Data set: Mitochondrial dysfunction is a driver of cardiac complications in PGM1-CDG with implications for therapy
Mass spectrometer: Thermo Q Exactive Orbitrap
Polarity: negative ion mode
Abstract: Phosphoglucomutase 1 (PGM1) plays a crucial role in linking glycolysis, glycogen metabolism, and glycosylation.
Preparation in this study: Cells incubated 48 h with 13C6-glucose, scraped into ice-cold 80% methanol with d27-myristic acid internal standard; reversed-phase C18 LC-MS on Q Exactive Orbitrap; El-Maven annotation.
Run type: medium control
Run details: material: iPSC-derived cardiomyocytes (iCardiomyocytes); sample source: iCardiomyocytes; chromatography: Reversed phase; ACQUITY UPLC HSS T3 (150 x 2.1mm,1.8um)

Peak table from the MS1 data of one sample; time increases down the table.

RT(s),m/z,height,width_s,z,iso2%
454,262.166,1.5e6,158,-,-
454,75.009,1.6e6,121,-,-
454,72.993,4.6e5,146,-,-
456,115.921,5.5e6,9,-,-
456,119.035,4.4e6,5,-,-
456,435.946,4.6e5,131,-,-
460,117.929,3.1e6,38,-,-
461,209.004,5.3e5,101,-,-
462,155.002,1.0e7,19,-,-
462,322.186,2.2e6,185,-,-
462,115.921,6.4e6,3,1,-
462,119.035,5.4e6,4,-,-
463,270.942,9.4e5,139,-,-
463,141.016,1.2e6,4,-,-
463,156.999,3.6e5,87,-,-
465,155.002,9.9e6,2,-,-
465,85.030,6.0e5,248,-,-
465,174.947,4.5e5,95,-,-
465,294.913,4.4e5,79,-,-
466,240.968,5.7e5,160,-,-
468,171.028,6.1e5,50,-,-
468,186.885,5.6e5,95,-,-
468,89.926,4.8e5,167,-,-
468,280.168,6.6e5,58,-,-
469,334.080,4.7e5,54,-,-
469,481.983,3.9e5,53,-,-
470,317.981,4.8e5,102,-,-
471,119.035,6.2e6,45,-,-
471,140.108,2.5e6,191,-,-
473,355.931,4.4e5,77,-,-
474,300.127,2.6e6,106,-,-
474,75.009,1.6e6,74,-,-
474,156.001,5.8e5,90,-,-
474,221.955,5.3e5,84,-,-
474,157.012,3.7e5,81,-,-
475,155.002,1.1e7,30,1,-
475,208.950,5.6e6,66,1,-
475,217.003,5.3e6,112,1,-
475,117.929,3.8e6,56,-,-
475,178.973,2.5e6,61,-,-
475,201.025,2.2e6,85,1,15
475,213.908,2.2e6,100,-,-
475,174.114,1.2e6,109,-,-
475,118.927,1.0e6,94,-,-
475,207.952,8.9e5,141,-,-
475,175.962,6.7e5,121,-,-
475,218.981,6.6e5,62,-,-
475,219.979,6.5e5,56,-,-
475,316.121,6.0e5,186,-,-
475,156.895,5.5e5,81,-,-
475,238.870,5.4e5,58,-,-
475,234.872,4.8e5,58,-,-
475,168.067,4.7e5,116,-,-
475,171.030,4.7e5,49,-,-
476,158.119,6.6e6,64,-,-
476,145.062,1.6e6,90,-,-
476,147.020,1.2e6,98,-,-
476,172.958,1.1e6,69,-,-
476,154.087,9.3e5,124,-,-
476,162.894,8.8e5,76,-,-
476,150.056,6.7e5,89,-,-
476,159.894,6.1e5,71,-,-
476,114.934,1.8e6,110,-,-
476,318.979,6.9e5,86,-,-
477,237.871,5.5e5,59,-,-
478,96.970,8.8e6,89,-,-
478,317.976,8.6e6,127,-,-
478,316.978,5.8e6,136,-,-
478,223.020,3.3e6,66,-,-
478,185.043,2.5e6,45,1,-
478,318.973,2.2e6,134,-,-
478,238.969,2.2e6,177,-,-
478,89.024,1.9e6,115,-,-
478,94.981,1.9e6,90,-,-
478,399.979,1.4e6,88,-,-
478,212.910,1.3e6,92,-,-
478,398.982,1.2e6,104,-,-
478,335.078,7.9e5,62,-,-
478,160.893,6.2e5,87,-,-
478,159.122,5.9e5,51,-,-
478,214.906,4.5e5,93,-,-
478,99.006,4.5e5,67,-,-
479,218.140,2.1e6,119,1,-
479,99.926,1.4e6,135,-,-
479,290.953,1.2e6,117,-,-
479,169.012,1.0e6,41,-,-
479,240.871,8.2e5,63,-,-
479,295.911,7.6e5,80,-,-
479,401.130,7.2e5,70,-,-
479,354.176,5.3e5,157,-,-
479,234.135,4.7e5,117,-,-
479,260.975,4.7e5,59,-,-
480,103.040,7.0e6,70,-,-
481,283.028,5.2e5,69,-,-
481,143.021,3.9e5,75,-,-
482,240.122,8.6e5,58,-,-
482,305.022,8.2e5,65,-,-
483,299.005,8.6e5,74,-,-
483,400.977,4.7e5,86,-,-
483,164.895,3.8e5,69,-,-
484,156.991,9.2e5,91,-,-
484,130.087,5.5e5,67,-,-
487,87.009,2.8e6,71,-,-
488,291.988,4.4e5,98,-,-
490,99.009,9.9e5,94,-,-
491,187.885,3.2e6,4,-,-
493,295.929,8.5e5,27,-,-
493,294.930,3.7e5,26,-,-
494,375.935,3.9e5,23,-,-
494,292.934,8.9e5,26,-,-
495,293.932,2.7e6,29,-,-
495,144.967,3.9e5,25,-,-
497,160.999,6.7e5,25,-,-
497,125.892,3.8e5,33,-,-
497,213.926,2.7e6,40,-,-
497,184.906,8.8e5,36,-,-
497,330.132,6.7e5,55,1,-
499,118.970,1.1e6,39,-,-
501,134.895,1.0e7,8,-,-
501,116.972,3.5e6,38,-,-
501,211.929,7.8e6,43,1,-
501,160.861,6.3e5,33,-,-
501,269.888,4.1e5,32,-,-
503,298.142,2.5e6,51,-,-
503,300.139,7.8e5,51,-,-
504,257.819,4.6e5,23,-,-
504,212.928,9.9e5,17,-,-
504,132.954,8.2e5,40,-,-
506,377.085,4.9e5,43,-,-
506,130.957,2.3e6,41,-,-
506,164.838,1.2e6,19,-,-
506,255.822,4.6e5,24,-,-
507,115.921,8.7e6,45,-,-
507,191.879,6.7e5,40,-,-
508,163.840,1.1e7,16,-,-
508,187.885,6.3e6,39,-,-
508,189.882,4.2e6,39,-,-
508,232.087,1.5e6,42,-,-
508,124.895,4.8e5,35,-,-
509,186.887,2.3e6,17,-,-
509,130.869,1.1e6,35,-,-
509,192.959,5.5e5,34,-,-
511,136.892,5.5e6,13,-,-
511,130.944,3.9e6,79,-,-
512,196.092,5.3e5,50,-,-
512,196.111,3.6e5,42,-,-
513,210.931,6.5e6,46,1,29
513,128.872,1.7e6,37,-,-
514,92.928,2.9e6,37,-,-
514,186.887,2.6e6,8,-,-
514,94.925,2.3e6,36,-,-
514,194.095,1.6e6,50,-,-
514,132.924,1.4e6,90,-,-
514,215.033,5.0e5,49,-,-
514,162.858,3.8e5,32,-,-
515,165.837,1.1e7,20,-,-
515,115.921,9.6e6,8,-,-
515,190.879,6.2e5,36,-,-
515,163.840,1.1e7,8,-,-
515,136.892,7.7e6,5,-,-
515,131.866,1.4e6,31,-,-
516,272.155,2.1e6,40,-,-
516,234.085,9.3e5,43,-,-
518,165.837,1.0e7,4,-,-
518,164.839,5.3e6,19,-,-
518,188.884,1.3e6,37,-,-
518,96.970,1.1e7,7,-,-
518,119.035,5.8e6,15,-,-
518,135.895,3.0e6,15,-,-
518,274.152,1.4e6,40,1,-
518,131.868,4.3e5,32,-,-
519,136.892,8.0e6,4,-,-
520,72.943,6.6e6,15,-,-
521,141.017,1.1e7,4,-,-
521,167.834,3.4e6,37,-,-
521,186.887,2.4e6,11,-,-
522,163.840,1.1e7,5,-,-
522,70.946,7.6e6,15,-,-
522,162.843,7.2e6,30,1,80
522,127.874,4.7e6,33,-,-
522,129.871,2.9e6,34,-,-
522,166.835,2.4e6,32,-,-
522,129.869,1.7e6,34,-,-
522,214.924,1.1e6,44,-,-
522,168.832,1.0e6,29,-,-
522,195.811,3.5e6,17,-,-
524,96.970,1.3e7,5,-,-
524,115.921,7.9e6,3,-,-
524,164.839,5.3e6,10,-,-
524,188.882,6.5e5,38,-,-
524,136.892,1.2e7,5,-,-
524,72.943,8.6e6,4,-,-
524,216.093,1.9e6,38,-,-
525,218.090,1.3e6,39,-,-
525,166.836,1.5e6,33,-,-
528,163.840,1.0e7,7,-,-
529,195.811,5.6e6,12,-,-
529,214.113,5.4e5,30,-,-
531,132.946,1.3e7,3,-,-
531,116.929,1.1e7,8,-,-
531,134.892,4.3e5,4,-,-
531,210.090,4.1e5,47,-,-
531,216.110,3.7e5,30,-,-
532,115.921,8.0e6,10,-,-
532,78.959,6.8e6,3,-,-
532,225.840,2.3e6,11,-,-
533,191.861,5.6e5,9,-,-
533,401.945,8.6e5,20,-,-
534,196.895,8.4e6,6,-,-
534,189.864,1.9e6,9,-,-
534,399.948,1.3e6,20,-,-
534,188.866,1.2e6,19,-,-
534,178.973,1.1e6,6,-,-
534,174.947,7.5e5,7,-,-
534,213.908,5.9e5,5,-,-
534,212.910,4.5e5,6,-,-
535,78.959,1.0e7,7,-,-
535,176.936,9.2e6,9,-,-
535,390.900,1.5e6,6,-,-
535,197.895,8.3e5,6,1,-
535,488.877,5.8e5,6,-,-
535,321.231,4.1e5,4,-,-
535,190.861,3.9e5,16,-,-
535,135.895,8.3e6,13,1,38
535,292.923,7.2e6,6,-,-
535,270.139,5.4e5,10,1,78
535,163.025,4.0e5,15,-,-
536,158.925,4.3e5,9,-,-
536,193.035,4.1e5,15,-,-
536,132.900,4.6e6,11,-,-
536,153.869,1.7e6,23,-,-
536,227.837,1.5e6,10,-,-
536,195.051,1.2e6,26,-,-
536,155.866,1.1e6,19,-,-
536,191.020,8.4e5,9,-,-
536,138.890,8.1e5,9,-,-
536,150.890,4.7e5,13,-,-
536,118.900,4.3e5,10,-,-
537,197.808,1.0e7,19,1,47
537,195.811,7.9e6,8,1,-
537,412.882,2.3e6,9,-,-
537,122.907,1.1e6,6,-,-
537,201.802,1.0e6,20,-,-
537,510.860,9.5e5,8,-,-
537,140.918,6.3e5,6,-,-
537,162.839,5.3e5,9,-,-
537,160.842,5.2e5,9,-,-
537,224.843,5.2e5,17,-,-
537,532.841,5.0e5,5,-,-
537,608.836,4.2e5,6,-,-
538,314.905,2.8e6,11,-,-
538,287.840,6.9e5,12,-,-
538,193.815,5.0e5,17,-,-
538,252.905,4.8e5,8,-,-
538,128.035,7.7e6,12,-,-
539,286.842,3.8e5,12,-,-
539,199.969,1.9e6,6,-,-
540,256.160,5.6e6,6,1,64
540,74.940,4.1e6,8,-,-
540,204.092,1.7e6,9,1,-
540,420.226,8.1e5,5,1,48
540,260.154,5.5e5,6,1,-
540,255.098,5.1e5,4,-,-
540,253.101,4.7e5,5,-,-
540,164.839,3.6e6,7,-,-
540,144.035,7.1e5,5,-,-
540,418.229,5.7e5,5,1,-
540,146.032,4.7e5,5,-,-
540,364.163,4.5e5,5,-,-
542,232.799,6.7e5,7,-,-
542,216.928,4.6e6,11,-,-
542,154.928,4.5e6,20,-,-
542,92.928,2.4e6,9,-,-
542,234.802,2.3e6,6,-,-
542,236.799,2.2e6,6,-,-
542,94.925,1.8e6,9,-,-
542,231.803,1.7e6,6,-,-
542,156.925,1.5e6,21,-,-
542,233.800,1.5e6,6,-,-
542,234.799,1.5e6,6,-,-
542,228.803,1.4e6,6,-,-
542,232.801,1.4e6,6,-,-
542,230.801,1.3e6,6,-,-
542,336.886,9.2e5,8,-,-
542,236.804,9.2e5,6,-,-
542,238.801,8.9e5,6,-,-
542,274.887,8.6e5,5,-,-
542,235.800,8.0e5,7,-,-
542,233.803,7.9e5,6,-,-
542,238.796,6.7e5,6,-,-
542,198.918,6.5e5,11,-,-
542,434.864,6.1e5,8,-,-
542,236.796,4.8e5,6,-,-
542,235.797,4.1e5,6,-,-
543,116.929,8.4e6,2,-,-
543,180.860,8.8e5,7,-,-
543,177.860,5.4e5,8,-,-
543,178.859,5.4e5,6,-,-
543,174.861,5.0e5,8,-,-
543,210.931,3.3e6,6,1,24
543,186.887,9.4e5,3,-,-
543,327.233,8.2e5,8,1,60
543,129.032,5.2e5,3,-,-
543,214.924,4.8e5,6,-,-
544,187.885,2.0e6,5,-,-
544,272.155,1.5e6,7,-,-
544,129.871,1.3e6,5,-,-
544,189.882,1.2e6,5,-,-
544,399.948,1.1e6,5,1,64
544,274.152,9.7e5,6,1,-
544,98.967,9.5e5,10,-,-
544,129.869,6.9e5,5,-,-
544,188.884,5.3e5,5,-,-
544,131.866,4.6e5,4,-,-
544,211.929,2.2e6,10,1,31
544,128.871,4.0e5,6,-,-
545,132.954,6.6e5,8,-,-
545,134.897,5.7e5,5,-,-
545,284.155,3.7e5,6,-,-
546,130.957,1.7e6,10,-,-
546,321.231,5.1e5,12,-,-
546,165.015,5.0e5,13,-,-
547,194.095,3.1e6,29,-,-
548,164.012,9.2e6,13,-,-
548,89.025,5.5e6,50,-,-
548,166.009,3.1e6,13,1,-
548,203.083,9.4e5,13,-,-
548,196.092,9.3e5,30,-,-
548,210.090,5.7e5,37,-,-
548,128.050,5.6e5,3,-,-
548,127.996,5.3e5,9,-,-
548,144.045,3.6e5,18,-,-
548,219.932,4.4e5,11,-,-
550,220.929,7.4e5,13,-,-
550,256.906,3.7e5,10,-,-
550,187.991,1.6e6,14,-,-
550,99.009,8.6e5,12,-,-
551,130.944,6.5e6,10,-,-
552,257.078,1.0e7,7,1,-
552,185.994,5.2e6,13,1,-
552,227.960,4.6e6,10,1,2
552,243.976,2.2e6,13,-,-
552,245.971,9.2e5,13,-,-
552,279.059,6.8e6,9,1,-
552,224.023,3.0e6,12,1,4
552,244.974,1.8e6,11,-,-
552,312.997,5.6e5,6,-,-
552,216.952,4.4e5,12,-,-
552,141.019,4.4e5,6,-,-
552,240.049,3.8e5,13,-,-
553,210.038,1.3e7,14,1,-
553,247.994,5.7e6,13,-,-
553,391.208,5.6e5,13,-,-
553,217.950,3.8e5,10,-,-
554,228.960,5.7e5,10,-,-
554,196.023,5.0e5,14,-,-
554,345.970,4.6e5,13,-,-
555,254.064,8.7e5,12,-,-
557,292.041,9.9e5,14,-,-
557,141.019,3.6e5,5,-,-
557,326.976,4.0e5,14,-,-
558,238.033,1.8e6,14,-,-
558,150.017,5.1e5,12,-,-
558,87.009,1.2e7,11,-,-
558,119.035,6.4e6,51,-,-
558,117.929,5.2e6,18,-,-
559,155.002,8.5e6,12,-,-
559,201.017,3.8e5,20,-,-
559,103.040,1.3e7,25,-,-
561,214.906,4.2e5,31,-,-
563,235.973,8.3e6,55,-,-
563,213.908,1.6e6,37,-,-
563,174.947,1.1e6,40,-,-
564,295.911,4.4e5,29,-,-
565,234.976,1.4e7,54,1,39
565,208.950,1.4e6,49,-,-
565,212.910,1.1e6,31,-,-
565,118.970,5.5e5,35,-,-
565,178.973,8.0e6,41,-,-
565,318.974,5.5e5,40,-,-
566,116.973,1.6e6,50,-,-
566,156.991,1.1e6,104,-,-
566,260.975,1.2e6,38,-,-
566,238.969,7.4e5,55,-,-
567,146.046,2.7e6,115,-,-
567,316.978,1.4e6,39,-,-
568,280.168,1.2e6,40,-,-
569,236.977,5.0e5,51,-,-
569,134.047,8.2e5,184,-,-
569,132.030,5.3e5,57,-,-
570,130.944,1.1e7,24,-,-
570,117.929,5.9e6,13,-,-
570,122.025,5.1e6,32,-,-
570,75.009,3.3e6,31,-,-
570,118.927,1.5e6,117,-,-
570,99.009,1.2e6,175,-,-
570,144.967,6.7e5,40,-,-
570,169.062,6.0e5,177,-,-
570,102.056,3.8e5,57,-,-
572,119.025,4.2e5,163,-,-
